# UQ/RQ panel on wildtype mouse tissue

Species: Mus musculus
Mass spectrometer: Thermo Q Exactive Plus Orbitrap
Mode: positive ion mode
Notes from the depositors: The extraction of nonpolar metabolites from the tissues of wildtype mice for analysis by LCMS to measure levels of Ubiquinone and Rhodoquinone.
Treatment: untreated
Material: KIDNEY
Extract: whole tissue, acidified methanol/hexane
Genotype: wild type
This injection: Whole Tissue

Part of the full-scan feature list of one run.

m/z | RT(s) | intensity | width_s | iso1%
724.505 | 281 | 4.2e5 | 2 | 27
906.712 | 281 | 1.6e5 | 6 | 67
833.591 | 281 | 1.6e5 | 6 | -
618.567 | 281 | 1.1e5 | 5 | -
920.727 | 281 | 9.6e4 | 11 | -
861.623 | 281 | 9.4e4 | 5 | -
766.530 | 281 | 9.3e4 | 4 | 42
934.733 | 281 | 9.1e4 | 7 | -
708.511 | 282 | 8.9e6 | 5 | 49
750.521 | 282 | 1.3e6 | 5 | 52
762.557 | 282 | 5.8e5 | 5 | 56
892.691 | 282 | 1.3e5 | 5 | -
776.550 | 282 | 7.8e4 | 6 | -
680.725 | 282 | 7.4e4 | 4 | 49
663.454 | 282 | 3.1e7 | 4 | 46
680.480 | 282 | 1.1e7 | 4 | 47
736.542 | 282 | 2.9e6 | 4 | 50
685.435 | 282 | 2.8e6 | 4 | 47
701.410 | 282 | 1.2e6 | 4 | 47
607.391 | 282 | 9.4e5 | 4 | 42
792.594 | 282 | 3.9e5 | 3 | 56
836.570 | 282 | 3.1e5 | 3 | 62
722.516 | 282 | 2.3e5 | 5 | 44
806.570 | 282 | 2.1e5 | 9 | 56
663.219 | 282 | 2.1e5 | 4 | 49
975.768 | 282 | 2.0e5 | 4 | 71
663.688 | 282 | 1.9e5 | 4 | 47
807.402 | 282 | 1.4e5 | 4 | -
797.377 | 282 | 1.3e5 | 4 | -
774.559 | 282 | 1.1e5 | 4 | -
798.369 | 282 | 9.1e4 | 3 | 74
706.499 | 282 | 8.8e4 | 4 | 46
806.402 | 282 | 8.5e4 | 4 | -
808.394 | 282 | 7.9e4 | 4 | -
732.939 | 282 | 7.6e4 | 2 | -
663.153 | 282 | 7.0e4 | 4 | 48
731.489 | 283 | 4.8e5 | 5 | 48
726.459 | 283 | 2.8e5 | 5 | 49
812.704 | 283 | 9.7e4 | 6 | -
834.598 | 283 | 7.5e4 | 6 | -
936.768 | 284 | 8.6e4 | 3 | -
632.575 | 285 | 1.3e5 | 6 | 44
690.629 | 285 | 9.4e4 | 5 | 49
624.605 | 285 | 7.0e4 | 10 | -
728.583 | 286 | 2.6e5 | 3 | 56
733.534 | 286 | 9.4e4 | 3 | 41
749.514 | 286 | 7.3e4 | 3 | -
704.584 | 287 | 4.6e5 | 3 | 47
725.509 | 287 | 1.6e5 | 2 | -
855.679 | 287 | 7.6e4 | 5 | 81
668.598 | 288 | 2.1e5 | 3 | 42
678.570 | 288 | 1.6e5 | 4 | 48
652.548 | 288 | 1.0e5 | 4 | 46
683.522 | 288 | 8.1e4 | 4 | -
646.613 | 288 | 7.4e5 | 4 | 48
628.604 | 288 | 4.9e5 | 4 | 46
620.600 | 290 | 2.8e5 | 4 | 45
602.588 | 290 | 2.0e5 | 4 | 36
704.652 | 291 | 7.7e4 | 3 | 58
756.615 | 293 | 7.3e4 | 4 | 76
602.577 | 295 | 1.6e5 | 3 | -
998.291 | 295 | 2.6e5 | 3 | 73
732.621 | 295 | 1.4e5 | 3 | -
660.616 | 295 | 1.3e5 | 4 | 47
706.599 | 297 | 5.6e5 | 4 | 46
711.553 | 297 | 2.5e5 | 4 | 44
680.583 | 298 | 7.0e5 | 4 | 43
701.513 | 298 | 3.6e5 | 3 | 44
685.538 | 298 | 3.1e5 | 4 | 51
727.527 | 298 | 2.3e5 | 3 | 55
750.408 | 298 | 1.5e5 | 4 | 55
708.615 | 298 | 1.1e5 | 4 | 33
647.460 | 298 | 8.7e4 | 3 | 49
654.561 | 298 | 7.2e4 | 4 | 47
634.616 | 298 | 1.3e5 | 5 | 42
610.185 | 299 | 2.9e6 | 4 | 59
911.733 | 299 | 2.1e5 | 15 | -
631.115 | 299 | 1.9e5 | 2 | 58
912.749 | 299 | 1.7e5 | 12 | -
937.747 | 299 | 1.3e5 | 6 | 70
604.526 | 299 | 1.3e5 | 17 | -
885.721 | 299 | 9.5e4 | 24 | -
685.418 | 299 | 7.3e4 | 7 | -
906.790 | 299 | 7.1e4 | 4 | -
866.689 | 299 | 7.1e4 | 9 | -
860.738 | 300 | 1.0e5 | 7 | 54
616.593 | 301 | 1.6e5 | 7 | 41
884.728 | 301 | 8.9e4 | 7 | -
766.661 | 301 | 8.3e4 | 6 | 64
771.612 | 301 | 8.1e4 | 4 | 66
652.638 | 301 | 8.0e4 | 15 | 46
610.627 | 302 | 5.3e5 | 16 | 45
603.524 | 302 | 3.4e5 | 18 | -
638.660 | 302 | 1.5e5 | 15 | 43
936.739 | 303 | 7.4e4 | 12 | -
797.639 | 304 | 1.2e5 | 5 | 43
796.643 | 304 | 1.3e5 | 4 | -
648.630 | 306 | 9.8e5 | 7 | 46
630.619 | 306 | 7.1e5 | 7 | 45
622.616 | 306 | 1.9e5 | 6 | 50
670.612 | 306 | 1.5e5 | 7 | 49
612.611 | 306 | 1.5e5 | 89 | -
604.606 | 306 | 1.4e5 | 6 | 43
755.555 | 306 | 9.6e4 | 4 | 59
935.716 | 306 | 9.1e4 | 18 | -
734.630 | 307 | 2.0e5 | 4 | 50
739.587 | 307 | 7.8e4 | 4 | -
708.616 | 307 | 3.0e5 | 6 | 47
713.566 | 307 | 1.5e5 | 6 | 44
729.544 | 308 | 1.4e5 | 6 | 61
915.695 | 309 | 1.4e5 | 4 | -
910.738 | 309 | 1.4e5 | 2 | -
884.724 | 309 | 9.8e4 | 4 | -
941.722 | 309 | 8.2e4 | 9 | -
685.419 | 309 | 7.1e4 | 18 | -
879.757 | 309 | 1.1e5 | 6 | 80
682.599 | 310 | 2.8e5 | 4 | 51
687.553 | 310 | 1.7e5 | 4 | 43
703.529 | 310 | 1.2e5 | 4 | 54
893.718 | 311 | 4.4e5 | 10 | 58
919.732 | 311 | 2.4e5 | 9 | 65
891.699 | 311 | 2.3e5 | 7 | 59
853.733 | 311 | 2.0e5 | 6 | 61
890.755 | 311 | 9.1e4 | 5 | -
827.721 | 311 | 8.7e4 | 9 | -
992.773 | 311 | 7.8e4 | 4 | 71
888.767 | 311 | 3.3e5 | 9 | -
862.753 | 311 | 2.4e5 | 10 | -
914.779 | 311 | 2.3e5 | 9 | -
865.689 | 311 | 2.1e5 | 8 | 61
887.756 | 311 | 1.6e5 | 10 | -
839.674 | 311 | 1.4e5 | 8 | 58
907.677 | 311 | 1.0e5 | 12 | 53
824.656 | 311 | 8.8e4 | 4 | 76
656.588 | 311 | 7.3e4 | 3 | 36
917.716 | 312 | 2.2e5 | 8 | 59
860.738 | 312 | 2.0e5 | 10 | 57
834.724 | 312 | 1.3e5 | 8 | 59
836.739 | 312 | 1.1e5 | 11 | -
940.796 | 312 | 1.0e5 | 15 | -
939.777 | 312 | 9.7e4 | 12 | -
913.763 | 312 | 2.0e5 | 8 | -
916.760 | 312 | 1.4e5 | 4 | -
864.730 | 312 | 7.2e4 | 4 | -
886.752 | 314 | 2.3e5 | 10 | -
881.684 | 314 | 7.5e4 | 10 | -
942.757 | 315 | 2.3e5 | 4 | 80
906.784 | 315 | 7.8e4 | 6 | -
947.712 | 315 | 7.5e4 | 4 | 66
636.632 | 317 | 1.1e5 | 6 | 54
618.620 | 317 | 8.4e4 | 6 | 46
936.740 | 318 | 7.0e4 | 4 | -
864.768 | 319 | 4.9e5 | 12 | -
865.785 | 319 | 2.9e5 | 2 | -
838.759 | 319 | 1.6e5 | 9 | -
601.525 | 319 | 8.7e4 | 9 | 47
829.728 | 319 | 7.8e4 | 12 | -
869.721 | 319 | 5.6e5 | 12 | 60
885.696 | 319 | 1.5e5 | 14 | -
844.713 | 319 | 1.0e5 | 10 | -
684.204 | 320 | 1.7e6 | 5 | 66
705.133 | 320 | 8.7e4 | 4 | 63
736.650 | 320 | 7.9e4 | 6 | 53
881.779 | 320 | 9.5e4 | 9 | -
921.748 | 321 | 3.3e5 | 12 | 65
895.735 | 322 | 7.2e5 | 12 | 58
890.783 | 322 | 5.2e5 | 13 | -
917.728 | 322 | 2.2e5 | 4 | -
794.617 | 322 | 2.1e5 | 4 | 44
793.611 | 322 | 2.1e5 | 5 | -
855.751 | 322 | 1.5e5 | 12 | 66
615.579 | 322 | 6.3e5 | 13 | 43
912.758 | 322 | 2.3e5 | 16 | 53
843.707 | 322 | 2.0e5 | 14 | -
866.715 | 322 | 1.7e5 | 7 | -
638.659 | 322 | 1.3e5 | 15 | 46
710.630 | 322 | 1.1e5 | 4 | 48
631.550 | 322 | 9.5e4 | 14 | 30
933.685 | 322 | 8.6e4 | 22 | 54
731.570 | 322 | 7.7e4 | 2 | -
892.713 | 323 | 3.7e5 | 4 | -
886.748 | 323 | 3.1e5 | 6 | -
907.670 | 323 | 1.1e5 | 10 | 58
840.707 | 323 | 1.0e5 | 9 | -
942.793 | 323 | 9.7e4 | 3 | -
891.710 | 323 | 3.7e5 | 3 | -
887.769 | 323 | 1.8e5 | 2 | -
628.375 | 324 | 2.1e5 | 5 | 43
867.706 | 325 | 5.8e5 | 9 | 58
862.753 | 325 | 5.1e5 | 7 | 55
841.694 | 325 | 2.0e5 | 9 | 56
942.823 | 325 | 9.4e4 | 5 | -
989.697 | 325 | 8.0e4 | 4 | 58
914.791 | 326 | 3.2e5 | 7 | 60
836.737 | 326 | 1.6e5 | 8 | 57
891.772 | 326 | 1.6e5 | 5 | -
968.776 | 326 | 1.4e5 | 6 | 76
935.712 | 326 | 1.3e5 | 17 | 66
865.761 | 326 | 1.0e5 | 5 | -
973.726 | 326 | 7.1e4 | 4 | 67
